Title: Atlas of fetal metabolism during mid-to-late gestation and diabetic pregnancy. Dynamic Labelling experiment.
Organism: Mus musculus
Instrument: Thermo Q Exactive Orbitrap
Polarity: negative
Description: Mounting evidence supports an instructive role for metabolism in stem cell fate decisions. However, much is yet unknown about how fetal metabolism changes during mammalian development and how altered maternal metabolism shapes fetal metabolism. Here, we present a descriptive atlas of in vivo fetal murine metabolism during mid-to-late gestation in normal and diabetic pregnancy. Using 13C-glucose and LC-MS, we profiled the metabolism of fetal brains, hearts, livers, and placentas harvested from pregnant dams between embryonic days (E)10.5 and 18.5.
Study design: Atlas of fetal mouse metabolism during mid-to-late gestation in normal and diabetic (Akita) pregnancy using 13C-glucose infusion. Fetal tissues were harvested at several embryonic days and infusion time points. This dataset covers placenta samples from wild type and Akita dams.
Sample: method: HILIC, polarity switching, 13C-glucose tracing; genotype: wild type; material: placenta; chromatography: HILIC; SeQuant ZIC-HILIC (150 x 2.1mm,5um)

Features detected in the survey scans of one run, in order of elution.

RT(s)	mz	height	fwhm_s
23	108.0200	8.3e3	23
26	122.9706	8.8e3	40
29	210.1120	8.3e3	23
29	243.0860	7.4e3	57
29	160.0499	7.3e3	23
33	666.7754	8.9e3	71
33	866.2602	7.4e3	27
36	351.8879	1.1e4	64
36	673.7624	9.3e3	57
36	228.9185	9.2e3	20
36	532.9373	8.2e3	74
36	330.9983	7.7e3	54
40	907.7994	8.5e3	44
40	96.9585	8.2e3	64
40	325.1544	7.6e3	51
40	215.0546	7.4e3	57
40	163.0384	6.7e3	30
40	340.2016	6.4e3	47
43	375.8671	1.3e4	71
43	813.2793	8.3e3	47
43	560.8105	7.9e3	67
43	156.9504	7.8e3	67
43	152.0449	7.7e3	57
43	187.1324	7.1e3	54
46	474.8453	1.0e4	71
46	417.8597	9.5e3	27
46	404.8700	8.6e3	37
46	158.0807	7.7e3	37
46	207.1375	6.7e3	57
46	251.1641	6.1e3	23
50	359.8688	8.8e3	64
50	638.9013	6.2e3	44
53	293.8974	9.3e3	67
53	207.0486	8.7e3	61
53	140.9844	6.5e3	30
56	234.1566	7.9e3	44
56	567.7982	7.3e3	54
60	237.0901	8.7e3	64
60	224.0914	8.6e3	61
60	138.0543	8.3e3	57
60	229.0704	7.4e3	67
60	242.1022	7.3e3	47
60	195.0495	7.1e3	37
60	151.0747	6.5e3	44
60	313.0130	6.2e3	20
63	150.0293	7.4e3	57
63	318.9208	6.8e3	20
63	236.1234	6.6e3	37
63	253.0791	5.9e3	24
66	119.0235	5.9e3	24
70	166.0469	2.3e4	38
70	166.0642	7.6e3	54
70	226.1797	6.9e3	21
70	181.0854	6.1e3	34
73	122.0312	7.6e3	34
76	604.7805	1.1e4	24
76	130.0493	7.5e3	34
80	498.8165	2.5e4	37
80	83.9607	2.2e4	28
80	329.9757	1.6e4	21
80	135.0660	7.3e3	24
83	246.8967	1.4e5	43
83	352.8604	8.0e4	40
83	246.0559	7.1e4	43
83	392.8529	6.6e4	40
83	196.0635	3.2e4	34
83	288.8862	2.9e4	34
83	295.8893	2.8e4	27
83	248.0528	2.4e4	31
83	118.9501	2.0e4	28
83	460.8211	1.6e4	28
83	710.7444	1.2e4	28
83	776.7158	1.1e4	24
83	212.9565	9.4e3	54
83	384.8919	9.2e3	64
83	297.8863	9.0e3	24
83	304.8543	8.6e3	14
83	218.0896	7.1e3	24
87	286.8891	8.8e4	46
87	458.8243	4.5e4	40
87	354.8574	2.7e4	34
87	182.9217	2.4e4	37
87	94.9235	1.9e4	21
87	227.0554	1.5e4	21
87	220.9171	1.4e4	24
87	435.9391	1.2e4	24
87	158.9426	1.0e4	24
87	198.8907	9.4e3	14
87	475.9315	9.0e3	21
87	344.8475	8.5e3	14
94	812.5391	9.1e4	13
94	180.9246	8.4e4	49
94	248.8937	4.9e4	40
97	311.2941	1.5e5	13
97	221.1533	6.0e4	28
97	224.0114	2.8e4	30
100	197.1531	2.0e5	12
100	762.5043	1.9e5	9
100	790.5356	1.6e5	9
100	213.1481	1.5e5	16
